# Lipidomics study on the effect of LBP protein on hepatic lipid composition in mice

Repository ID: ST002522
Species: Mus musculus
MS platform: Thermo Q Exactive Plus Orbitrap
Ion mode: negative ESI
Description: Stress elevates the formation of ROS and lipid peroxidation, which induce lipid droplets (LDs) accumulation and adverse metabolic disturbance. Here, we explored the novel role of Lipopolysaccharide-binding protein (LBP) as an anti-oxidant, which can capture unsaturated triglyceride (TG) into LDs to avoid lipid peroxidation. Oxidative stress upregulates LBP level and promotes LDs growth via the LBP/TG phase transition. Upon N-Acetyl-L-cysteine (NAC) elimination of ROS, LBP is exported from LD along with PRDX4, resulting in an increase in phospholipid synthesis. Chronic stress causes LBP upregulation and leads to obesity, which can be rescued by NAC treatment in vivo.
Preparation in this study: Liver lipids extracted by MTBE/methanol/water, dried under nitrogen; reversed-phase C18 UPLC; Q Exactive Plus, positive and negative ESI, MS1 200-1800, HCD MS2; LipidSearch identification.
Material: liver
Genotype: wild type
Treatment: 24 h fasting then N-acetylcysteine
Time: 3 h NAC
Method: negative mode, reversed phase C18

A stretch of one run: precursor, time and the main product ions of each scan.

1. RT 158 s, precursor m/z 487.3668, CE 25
83.0459 -- 5.9 / 128.0708 -- 14.6 / 130.0323 -- 29.1 / 146.0813 -- 11.9 / 152.9653 -- 6.5 / 212.7891 -- 6.5 / 217.1189 -- 14.2 / 227.2011 -- 67.7 / 227.9940 -- 6.0 / 259.1123 -- 27.1 / 277.1226 -- 100.0 / 301.2185 -- 13.3

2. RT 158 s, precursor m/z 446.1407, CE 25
99.9248 -- 91.3 / 115.9198 -- 100.0 / 174.9539 -- 30.2 / 226.1557 -- 27.1 / 228.1683 -- 43.4 / 301.2097 -- 31.2

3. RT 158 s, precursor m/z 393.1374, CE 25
115.9197 -- 29.7 / 116.9277 -- 14.1 / 234.9704 -- 4.6 / 292.1727 -- 5.7 / 357.1173 -- 7.1 / 361.1487 -- 10.9 / 375.1262 -- 18.0 / 375.9357 -- 5.5 / 390.4213 -- 5.1 / 393.1386 -- 100.0

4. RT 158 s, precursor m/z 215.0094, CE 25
214.9601 -- 0.9 / 215.0093 -- 100.0 / 215.0479 -- 0.6 / 215.0579 -- 0.6 / 215.1271 -- 1.1

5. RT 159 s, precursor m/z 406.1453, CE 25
99.9249 -- 100.0 / 115.9195 -- 26.8 / 116.9276 -- 94.7 / 295.1066 -- 18.5 / 301.2066 -- 36.5 / 301.2394 -- 32.2 / 338.2689 -- 18.4 / 344.1461 -- 57.0 / 358.1215 -- 24.3 / 360.1429 -- 27.1 / 362.1561 -- 34.9 / 376.1332 -- 41.4 / 406.1462 -- 48.9

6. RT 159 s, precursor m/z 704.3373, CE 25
112.9846 -- 100.0 / 180.9720 -- 6.6 / 205.9798 -- 3.6 / 274.0588 -- 3.3

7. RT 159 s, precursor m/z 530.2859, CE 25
87.0767 -- 3.7 / 196.0368 -- 10.0 / 305.2519 -- 4.4 / 333.2788 -- 36.1 / 365.1553 -- 4.8 / 462.2988 -- 100.0

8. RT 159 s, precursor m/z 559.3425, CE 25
130.0324 -- 5.6 / 146.0817 -- 8.8 / 217.1190 -- 6.6 / 253.2170 -- 13.1 / 259.1124 -- 4.5 / 277.1226 -- 100.0 / 312.2385 -- 3.8 / 509.3454 -- 3.5

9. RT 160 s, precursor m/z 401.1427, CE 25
99.9247 -- 100.0 / 115.9197 -- 60.7 / 116.9277 -- 45.9 / 226.9781 -- 25.3 / 253.0181 -- 8.9 / 301.2125 -- 12.5 / 359.0651 -- 8.0 / 401.1428 -- 73.5

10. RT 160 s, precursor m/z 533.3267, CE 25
91.9930 -- 11.9 / 226.7453 -- 43.0 / 277.1233 -- 100.0 / 301.2159 -- 32.1 / 465.3083 -- 13.2

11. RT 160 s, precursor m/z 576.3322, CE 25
124.0065 -- 33.2 / 201.0536 -- 32.9 / 238.1303 -- 36.8 / 283.2654 -- 96.6 / 289.2871 -- 43.5 / 301.2134 -- 72.9 / 345.6554 -- 42.1 / 368.7377 -- 36.2 / 401.9790 -- 35.6 / 500.7792 -- 40.3 / 508.3410 -- 100.0

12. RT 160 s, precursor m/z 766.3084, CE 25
146.9604 -- 8.0 / 174.9553 -- 100.0 / 188.8207 -- 3.4 / 242.9436 -- 11.8 / 278.1895 -- 3.7 / 278.3177 -- 3.2 / 279.2330 -- 5.1 / 301.2208 -- 3.5 / 303.2337 -- 10.8 / 330.2528 -- 6.4 / 612.8781 -- 3.9

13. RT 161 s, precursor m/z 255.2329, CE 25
255.1284 -- 4.2 / 255.1603 -- 11.8 / 255.1972 -- 9.6 / 255.2327 -- 100.0

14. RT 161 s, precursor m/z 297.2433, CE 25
168.0457 -- 0.6 / 297.2434 -- 100.0

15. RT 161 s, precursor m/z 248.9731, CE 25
112.9847 -- 1.0 / 248.9733 -- 100.0

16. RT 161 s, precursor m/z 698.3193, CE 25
146.9606 -- 21.6 / 174.9556 -- 100.0 / 301.2097 -- 3.5

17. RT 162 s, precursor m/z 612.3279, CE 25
78.9576 -- 3.5 / 89.0235 -- 6.9 / 152.9953 -- 11.9 / 192.2002 -- 3.2 / 196.0376 -- 5.4 / 224.0699 -- 3.4 / 242.0789 -- 3.6 / 268.0576 -- 13.5 / 283.2681 -- 68.2 / 301.2274 -- 6.3 / 327.2334 -- 74.1 / 398.3282 -- 3.1 / 480.3098 -- 100.0 / 508.3402 -- 3.8 / 522.3204 -- 14.7 / 552.3089 -- 52.6

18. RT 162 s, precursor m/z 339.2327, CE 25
159.9306 -- 1.8 / 163.1121 -- 17.9 / 220.0446 -- 2.0 / 228.0976 -- 3.4 / 271.2283 -- 20.5 / 281.2468 -- 1.9 / 339.2333 -- 100.0

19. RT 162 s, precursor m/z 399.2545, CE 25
89.0235 -- 63.6 / 116.8742 -- 13.8 / 229.0486 -- 21.8 / 255.2342 -- 15.9 / 283.2435 -- 32.3 / 285.1336 -- 14.2 / 301.2289 -- 21.0 / 327.2318 -- 100.0

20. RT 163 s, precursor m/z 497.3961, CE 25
170.1180 -- 100.0 / 197.2276 -- 13.7 / 280.2648 -- 28.7 / 301.2034 -- 30.4 / 301.2434 -- 23.9 / 419.8097 -- 11.3 / 495.0975 -- 11.7

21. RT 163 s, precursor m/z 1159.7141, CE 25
112.9846 -- 100.0 / 229.0468 -- 3.7 / 283.2638 -- 8.2 / 508.3433 -- 21.1

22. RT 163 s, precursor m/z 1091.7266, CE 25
283.2642 -- 38.5 / 508.3406 -- 100.0 / 568.3624 -- 7.8

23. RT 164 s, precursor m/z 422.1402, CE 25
99.9248 -- 100.0 / 115.9199 -- 88.6 / 116.9276 -- 17.5 / 144.9222 -- 23.6 / 226.9281 -- 25.6 / 226.9533 -- 24.7 / 301.2030 -- 15.0 / 301.2342 -- 19.6 / 377.1411 -- 73.4

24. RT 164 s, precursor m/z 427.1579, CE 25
99.9247 -- 90.0 / 100.9324 -- 10.3 / 115.9197 -- 100.0 / 116.9275 -- 40.0 / 142.9433 -- 3.1 / 220.9911 -- 5.3 / 239.0015 -- 7.1 / 409.1486 -- 11.0 / 423.1268 -- 12.9 / 427.1581 -- 71.1

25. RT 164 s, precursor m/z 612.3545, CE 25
89.0233 -- 6.3 / 152.9948 -- 7.5 / 196.0372 -- 9.6 / 268.0586 -- 12.4 / 283.2671 -- 63.1 / 301.2304 -- 3.4 / 327.2328 -- 40.7 / 480.3095 -- 100.0 / 508.3393 -- 3.7 / 522.3190 -- 12.7 / 552.3116 -- 33.7 / 612.3525 -- 87.8

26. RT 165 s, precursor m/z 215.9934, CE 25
144.0082 -- 2.2 / 215.9928 -- 100.0

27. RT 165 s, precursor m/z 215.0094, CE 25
215.0094 -- 100.0 / 215.0483 -- 0.5 / 215.0589 -- 0.8 / 215.1283 -- 1.1

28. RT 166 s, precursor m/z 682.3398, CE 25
82.8769 -- 5.1 / 84.0148 -- 5.5 / 100.9327 -- 9.9 / 115.9197 -- 71.0 / 130.9831 -- 11.7 / 158.9752 -- 100.0 / 163.8432 -- 4.8 / 301.2049 -- 15.9 / 301.2458 -- 9.6

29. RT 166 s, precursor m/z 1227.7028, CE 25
112.9846 -- 100.0 / 180.9718 -- 10.0 / 197.2311 -- 3.2 / 437.3466 -- 3.3 / 508.3409 -- 5.3 / 725.6914 -- 3.5

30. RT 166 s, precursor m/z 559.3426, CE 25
130.0325 -- 3.6 / 146.0815 -- 8.9 / 147.0593 -- 3.1 / 217.1187 -- 4.9 / 253.2172 -- 11.2 / 259.1138 -- 5.9 / 277.1225 -- 100.0 / 283.2647 -- 7.8 / 284.2676 -- 22.6 / 301.2050 -- 4.9 / 301.2393 -- 4.2 / 312.2380 -- 5.0 / 509.3445 -- 31.0
